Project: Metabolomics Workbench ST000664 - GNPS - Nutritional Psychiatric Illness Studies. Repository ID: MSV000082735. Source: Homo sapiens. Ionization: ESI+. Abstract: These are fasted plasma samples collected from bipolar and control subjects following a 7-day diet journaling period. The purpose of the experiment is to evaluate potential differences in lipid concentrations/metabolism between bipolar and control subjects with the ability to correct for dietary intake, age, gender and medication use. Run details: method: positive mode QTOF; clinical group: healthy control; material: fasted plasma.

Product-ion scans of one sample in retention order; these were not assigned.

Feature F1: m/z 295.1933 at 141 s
strong (>30%): 295.1938
medium (5-30%): 116.9675 195.0370 237.0845
weak (<5%): 56.9674 71.9601 85.0263 108.9977 117.9706 193.1231 193.9096 196.0414 234.9798

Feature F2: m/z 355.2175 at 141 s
strong (>30%): 295.1938
medium (5-30%): 313.2063 355.2172
weak (<5%): 296.1961

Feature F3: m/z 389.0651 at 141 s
strong (>30%): 116.9681 195.0356
medium (5-30%): 134.9798 371.0549 389.0626
weak (<5%): 152.9905

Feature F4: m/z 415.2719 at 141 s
strong (>30%): 295.1940
medium (5-30%): 313.2072 355.2152
weak (<5%): 98.9744 232.9796 281.1827 296.1982 373.2178 415.2671

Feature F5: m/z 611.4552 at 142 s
strong (>30%): 295.1942 551.4324
medium (5-30%): 313.2045 355.2171 569.4422 611.4543
weak (<5%): 281.1760 293.0020 354.2298 355.2615 356.0654 373.2249 417.1511 417.2111 489.2058 491.2251 493.2130 558.4603 576.4618 576.4804 594.4688 594.4891

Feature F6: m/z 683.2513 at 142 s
strong (>30%): 427.0099 683.2459
medium (5-30%): 232.9841 324.8997 445.0219
weak (<5%): 146.8697 195.0345 294.9885 324.9151 340.8989 342.9167 366.9461 427.3053 489.3431 489.3764 623.3204 625.3129 647.2852

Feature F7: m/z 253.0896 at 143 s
strong (>30%): 59.0635 116.9686 195.0370
medium (5-30%): 134.9793 253.0921
weak (<5%): 88.9383 114.9546 152.9914

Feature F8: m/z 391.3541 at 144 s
strong (>30%): 59.0619 149.0235 195.0387 391.3522
medium (5-30%): 116.9704 167.0325 196.0407 197.0387 295.1987 331.0291
weak (<5%): 71.0510 71.0908 113.1365 117.9683 121.1022 177.0934 246.2329 264.2505 279.1604 331.0997 332.2705 373.2598

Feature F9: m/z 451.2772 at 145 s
strong (>30%): 59.0629 451.2794
medium (5-30%): 195.0350 295.2029 306.8738 313.2032 352.3328 390.9594 390.9803 392.2777 415.3141 434.1876
weak (<5%): 100.1099 116.9697 125.1077 232.9755 355.2303

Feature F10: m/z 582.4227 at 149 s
strong (>30%): 524.3707
medium (5-30%): 184.0733 506.3600 582.4241
weak (<5%): 104.1080

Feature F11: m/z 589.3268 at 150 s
strong (>30%): 589.3263
medium (5-30%): 59.0628
weak (<5%): 201.0495 306.0095 394.2776 395.0634 395.0788 427.0144 465.2443 471.3036 487.2666 488.3031 531.2639 546.3447 546.3568 547.3607 553.4382

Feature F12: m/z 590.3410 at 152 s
strong (>30%): 59.0620 449.2427 530.2115 530.3768 555.4421 573.4451
medium (5-30%): 137.1340 195.0441 279.1012 279.2386 396.0799 449.2589 471.3186 493.4230 510.4385 527.3129 531.2247 532.2424 537.4335 555.3892 573.3712 573.4760

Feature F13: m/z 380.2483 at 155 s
strong (>30%): 321.2096
medium (5-30%): 339.1797 339.2190 380.2474
weak (<5%): 89.0620 149.0240 170.9945 193.1422 195.1236 222.1426 251.0520 264.2669 322.2138 334.2840 363.3114

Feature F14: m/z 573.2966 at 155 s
strong (>30%): 195.0365 515.2373
medium (5-30%): 232.9846 573.2886
weak (<5%): 104.1084 116.9677 148.8843 217.0176 250.9966 291.0389 321.2114 411.0449 511.1558 513.1603 513.2025 514.2872 514.3020 533.2554 537.4269 554.3334 555.4425 556.3299

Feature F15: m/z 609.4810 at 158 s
strong (>30%): 327.2267 415.2074
medium (5-30%): 550.3939 551.3872 609.4747
weak (<5%): 59.0647 184.0758 195.0333 303.0877 310.2728 321.2028 404.3727 459.2137 471.3716 489.2033 489.2392 489.3282 549.2128 549.2469 556.4523 574.4572 592.4491

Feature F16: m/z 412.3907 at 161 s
strong (>30%): 59.0634 412.3920
medium (5-30%): 100.1110 217.0183 218.0192 232.9836 250.9974 293.0063 352.0468 353.2633
weak (<5%): 115.0788 195.0383 377.3402

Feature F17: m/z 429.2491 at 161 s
strong (>30%): 295.1949 429.2486
medium (5-30%): 309.2136 313.1938 313.2090 327.2137 369.2365 371.0575 383.3367
weak (<5%): 85.0312 195.0317 295.1706 371.0434 383.3212 394.2029 412.1802

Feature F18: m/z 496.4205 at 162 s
strong (>30%): 283.1770 479.3896 496.4161
medium (5-30%): 89.0607 133.0855 177.1133 184.0711
weak (<5%): 85.0992 86.0974 104.1073 104.1218 124.9986 163.0212 165.9217 285.2761 478.2162 478.3389

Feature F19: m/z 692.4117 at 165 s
strong (>30%): 675.3842 692.4139
medium (5-30%): 119.0881 219.1732 295.1202 545.2581 563.2661 659.2917 660.2866 675.3557
weak (<5%): 133.0636 184.0709 297.1446 407.2375 524.3605 545.2845 673.1780

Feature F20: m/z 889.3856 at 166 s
strong (>30%): 195.0358 253.0889
medium (5-30%): 59.0627 695.3569 889.3857
weak (<5%): 116.9690 831.3286

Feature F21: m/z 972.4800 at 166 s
strong (>30%): 637.3030
medium (5-30%): 581.2418 654.3327 972.4814
weak (<5%): 525.1788

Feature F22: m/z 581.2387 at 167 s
strong (>30%): 581.2399
medium (5-30%): 337.0234 393.0897 469.1143 525.1812
weak (<5%): 147.1188 163.0174 195.0326 239.0441 295.1000 371.0464 443.3846

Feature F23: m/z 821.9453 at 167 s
strong (>30%): 637.3023 659.2839
medium (5-30%): 525.1793 581.2465 654.3248 656.8069
weak (<5%): 353.2629 491.3122 492.1757 585.8292 638.3094 638.3372 648.2812 660.2845 821.9443

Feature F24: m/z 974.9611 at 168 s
strong (>30%): 637.3056 659.2888
medium (5-30%): 581.2312 581.2478 638.3094 654.3514 974.9568
weak (<5%): 195.0352 337.2989 524.3710 635.2750 654.2883 654.3208 659.2534 660.2911

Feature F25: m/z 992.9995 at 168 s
strong (>30%): 637.3018 660.2821 662.2773 695.3615
medium (5-30%): 661.2858 662.3003
weak (<5%): 59.0609 659.2435 660.3093

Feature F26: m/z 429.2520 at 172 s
strong (>30%): 295.1944 429.2496
medium (5-30%): 313.2053 369.2291
weak (<5%): 130.9999 195.0430 309.2062 351.2220 371.0473 411.2428

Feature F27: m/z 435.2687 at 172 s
strong (>30%): 353.2657
medium (5-30%): 104.9929 301.2086 375.2460 435.2667
weak (<5%): 195.0312 253.0874 314.9894 361.2148 361.2228 374.9865

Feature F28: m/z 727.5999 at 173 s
strong (>30%): 727.6028
medium (5-30%): 59.0616 195.0410 533.3060 533.3649
weak (<5%): 197.0428 253.0874 295.0650 295.1947 397.2956 489.2107 533.2849 533.3437 563.2576 565.2641

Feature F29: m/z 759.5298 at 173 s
strong (>30%): 429.2511 699.5038 759.5311
medium (5-30%): 295.1938 313.2011 369.2318 387.2458 607.4622 625.4635
weak (<5%): 184.0736 371.0576 411.2447 447.2859

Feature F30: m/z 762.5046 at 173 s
strong (>30%): 432.2260 762.5031
medium (5-30%): 295.1926 369.2348 607.4528 699.5032 700.5070
weak (<5%): 184.0698 193.9955 313.2042 387.2437 431.2558 450.2310 450.2468 608.4590 625.4721 625.5021 626.4866 700.5419

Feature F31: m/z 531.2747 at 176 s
strong (>30%): 119.0853 531.2741
medium (5-30%): 133.0657 263.1267 397.2010 411.1765
weak (<5%): 91.0573 117.0748 135.0772 157.1017 187.1104 195.0406 201.0468 217.1145 235.1473 237.1634 243.1022 261.1096 307.1170 405.0268 425.1979 487.2210

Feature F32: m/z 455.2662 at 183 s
strong (>30%): 321.2088 455.2697
medium (5-30%): 339.2179 395.2472
weak (<5%): 59.0620 131.0022 232.9863 261.1105 335.2244 397.3186

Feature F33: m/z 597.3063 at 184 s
strong (>30%): 597.3080
medium (5-30%): 59.0626 562.4951
weak (<5%): 109.1003 281.2508 299.2562 319.2267 403.2086 432.8773 535.2510 544.4607 544.4837 561.4909 562.4713 579.4728

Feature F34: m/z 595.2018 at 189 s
strong (>30%): 59.0627 595.2048
medium (5-30%): 239.0006 401.1989 445.3722 542.4725 560.4854 578.4789 578.4893
weak (<5%): 59.0910 195.0373 279.2295 321.2044 401.1787 401.2298 406.3716 489.1827 506.4432 535.1932 535.2051 535.2621 593.3181

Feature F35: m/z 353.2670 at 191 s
strong (>30%): 232.9833 293.0063 353.2655
medium (5-30%): 146.8706 148.8872 250.9936 311.0156
weak (<5%): 59.0625 116.9730 195.0314 195.0452 197.9813 233.9887 269.0069 293.0293 294.0050

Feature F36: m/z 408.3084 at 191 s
strong (>30%): 221.1741 250.1766 362.3008 408.3091
medium (5-30%): 81.0190 89.0584 136.0708 149.0219 150.0869 195.0390 195.1248 222.1832 236.1625 249.1714 266.1678 266.1806 373.2338 373.3108 391.2841 391.3083 391.3349 406.2932

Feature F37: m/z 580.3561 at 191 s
strong (>30%): 195.0365
medium (5-30%): 116.9664
weak (<5%): 134.9780 506.1828 545.4191 562.4960

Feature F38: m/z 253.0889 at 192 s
strong (>30%): 59.0632 116.9680 195.0369
medium (5-30%): 253.0918
weak (<5%): 88.9370 114.9515 134.9784 152.9903 159.0137

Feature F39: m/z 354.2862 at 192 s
strong (>30%): 103.0771
medium (5-30%): 55.0576 59.0504 87.0468 119.0698 175.1328 233.9951 293.0007 293.9998 319.2281 337.2662
weak (<5%): 59.0634 87.0396 234.9433

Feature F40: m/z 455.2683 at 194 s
strong (>30%): 321.2102 455.2684
medium (5-30%): 339.2172 395.2429
weak (<5%): 59.0641 149.0195 150.0352 195.0287 232.9928 261.1146 394.9823 397.3209 438.3388

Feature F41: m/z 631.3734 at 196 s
strong (>30%): 631.3693
medium (5-30%): 59.0620 195.0356 253.0878
weak (<5%): 116.9707 161.1347 217.0188 253.1087 437.1956 437.2531

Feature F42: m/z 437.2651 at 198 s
strong (>30%): 59.0632 437.2675
medium (5-30%): 195.0406 243.0890 256.9650
weak (<5%): 128.1521 149.0195 150.0256 151.0950 217.0145 243.1187 274.9771 323.1295 335.2520 396.2580 396.2721 401.3920 420.3333

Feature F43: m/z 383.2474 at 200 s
strong (>30%): 323.2267
medium (5-30%): 324.2295 341.2355 383.2508
weak (<5%): 305.1774 309.2099 327.2316 342.2461

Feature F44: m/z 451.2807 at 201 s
strong (>30%): 59.0624 342.3062 389.2606 390.9678
medium (5-30%): 195.0560 217.0165 315.2294 358.0686 369.2729 416.3342

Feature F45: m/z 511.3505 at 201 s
strong (>30%): 511.3524
medium (5-30%): 59.0628 195.0432 217.0182 368.2741 390.9727
weak (<5%): 104.1115 128.9520 317.1669

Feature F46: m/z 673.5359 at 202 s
strong (>30%): 329.2405 673.5339
medium (5-30%): 367.2844 389.2610 459.2632 548.0210 613.4894 638.4915 656.4870
weak (<5%): 59.0617 195.0361 253.0987 400.2310 484.3702 517.2578 560.0583 615.2568

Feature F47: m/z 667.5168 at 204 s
strong (>30%): 323.2253 607.4942 667.5173
medium (5-30%): 195.0379 279.0884 309.2025 309.2194 327.2178 341.2305 383.2500 563.2521 607.2148 650.5617
weak (<5%): 341.2438 545.2153 631.4240

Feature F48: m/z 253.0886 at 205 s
strong (>30%): 59.0629 116.9675 195.0364
medium (5-30%): 134.9789 253.0882
weak (<5%): 88.9380 114.9544 152.9892 192.9999

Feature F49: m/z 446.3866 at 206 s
strong (>30%): 59.0625 446.3930
medium (5-30%): 60.0688 309.2136 411.3033 411.3276
weak (<5%): 165.0902

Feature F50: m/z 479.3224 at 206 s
strong (>30%): 59.0637 479.3229
medium (5-30%): 155.1466 314.9806 314.9969
weak (<5%): 294.8728

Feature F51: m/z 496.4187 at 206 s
strong (>30%): 283.1758 479.3947
medium (5-30%): 104.1095 133.0845 177.1114 184.0738 313.2659 411.2275 478.3267 479.3789
weak (<5%): 89.0611

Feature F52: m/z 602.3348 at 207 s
strong (>30%): 195.0345 217.0141 482.2099
medium (5-30%): 182.9016 250.1780 266.1778 408.2997 453.3474

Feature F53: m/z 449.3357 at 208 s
strong (>30%): 59.0625 414.3314 432.3431 449.3393
medium (5-30%): 104.9947 129.0547 195.0400 367.2818 389.2594 404.9494 431.3123
weak (<5%): 116.9745 238.9558 367.2942 368.3505

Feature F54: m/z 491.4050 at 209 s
strong (>30%): 59.0617 491.4116
medium (5-30%): 431.2475 435.2155 474.3392
weak (<5%): 59.0824 237.0767 267.0339 323.1016 409.2928

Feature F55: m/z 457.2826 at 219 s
strong (>30%): 323.2250 457.2835
medium (5-30%): 341.2361 397.2576
weak (<5%): 314.9916 322.2185 396.9868

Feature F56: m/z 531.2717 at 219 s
strong (>30%): 119.0847 253.0809
medium (5-30%): 116.9645 133.0675 195.0310 217.0229 237.0820 337.1558 341.3019 390.9805 397.2061 427.0193
weak (<5%): 263.1331 471.0542

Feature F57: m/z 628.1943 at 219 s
strong (>30%): 355.0689 371.1015 628.1939
medium (5-30%): 207.0292 223.0650 267.0013 281.0479 297.0839 341.0218 415.2582 429.0839 445.1252 474.2176 593.1636
weak (<5%): 209.0082 241.0746 299.0571 389.1173 435.3752 463.9486 568.2231 611.1667

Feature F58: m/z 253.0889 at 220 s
strong (>30%): 59.0629 116.9685 195.0362
medium (5-30%): 134.9793 253.0889
weak (<5%): 88.9375 114.9532 152.9888

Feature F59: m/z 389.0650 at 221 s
strong (>30%): 195.0361
medium (5-30%): 116.9680 371.0542 389.0657
weak (<5%): 134.9786 152.9894 329.0089

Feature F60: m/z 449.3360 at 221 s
strong (>30%): 59.0622 414.3317 449.3372
medium (5-30%): 129.0563 195.0266 195.0355 197.0541 255.1046 268.2772 279.2344 341.2959 342.3085 388.9695 432.3353 442.0457
weak (<5%): 342.3204

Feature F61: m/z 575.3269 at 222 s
strong (>30%): 217.0183
medium (5-30%): 381.2944
weak (<5%): 195.0359 323.2282 457.2653 495.2240 557.4531

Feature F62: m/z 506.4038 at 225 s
strong (>30%): 341.3040 359.3148 397.3329 471.3653 506.4019
medium (5-30%): 113.0579 187.0963 267.2643 355.2817 489.3746
weak (<5%): 57.0357 75.0441 85.0299 131.0719 195.0357 285.2861 340.2034 381.2929 381.3141 448.2156 471.2314 489.4061

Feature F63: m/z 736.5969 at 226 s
strong (>30%): 342.3085 359.3156 360.3186 361.3216 377.3439 378.2894 557.4431
medium (5-30%): 267.2677 268.2701 341.3044 343.3106 376.3414 378.3470 736.5960
weak (<5%): 245.1596 269.2736 285.2805 286.2821 323.2268 378.7905 415.2708 557.9431
